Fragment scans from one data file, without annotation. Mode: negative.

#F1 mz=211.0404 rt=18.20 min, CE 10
# Product m/z	Relative
211.040	1.000
211.134	0.033
210.950	0.016
211.098	0.009
211.084	0.006

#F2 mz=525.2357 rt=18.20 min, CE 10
# Product m/z	Relative
525.234	1.000
458.030	0.005

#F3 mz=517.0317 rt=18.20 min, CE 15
# Product m/z	Relative
471.025	1.000
517.031	0.235
258.977	0.225
196.977	0.089
340.999	0.074
175.025	0.055
231.931	0.049
113.024	0.047
214.987	0.045
142.966	0.034
216.966	0.032
472.027	0.030
457.105	0.028
193.035	0.022

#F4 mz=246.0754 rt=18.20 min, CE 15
# Product m/z	Relative
246.075	1.000
178.051	0.027
96.960	0.025

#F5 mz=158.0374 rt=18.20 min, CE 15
# Product m/z	Relative
158.037	1.000
116.072	0.007
57.975	0.007

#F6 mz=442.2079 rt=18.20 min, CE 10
# Product m/z	Relative
112.985	1.000
253.106	0.611
61.988	0.541
442.211	0.541
175.025	0.290
113.024	0.165
396.135	0.036
267.125	0.033
396.018	0.033
305.918	0.027
399.107	0.018
304.913	0.017
193.035	0.012
382.186	0.011

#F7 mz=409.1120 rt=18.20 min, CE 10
# Product m/z	Relative
363.106	1.000
409.115	0.412
364.110	0.149
175.024	0.055
341.124	0.046
113.024	0.036
341.159	0.012

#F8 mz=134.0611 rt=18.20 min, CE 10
# Product m/z	Relative
134.061	1.000
56.014	0.006

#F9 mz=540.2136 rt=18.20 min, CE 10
# Product m/z	Relative
540.212	1.000
364.180	0.021

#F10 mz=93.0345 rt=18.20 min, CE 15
# Product m/z	Relative
93.034	1.000
90.904	0.009

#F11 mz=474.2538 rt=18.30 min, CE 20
# Product m/z	Relative
474.253	1.000
387.221	0.242
113.024	0.049
175.024	0.031
429.108	0.021
388.224	0.014
193.035	0.011
353.233	0.010
298.101	0.007
114.027	0.007
176.028	0.006
297.098	0.006

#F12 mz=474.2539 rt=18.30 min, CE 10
# Product m/z	Relative
474.253	1.000
175.024	0.016
429.108	0.012
113.024	0.006

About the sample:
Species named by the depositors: Homo sapiens
Dataset: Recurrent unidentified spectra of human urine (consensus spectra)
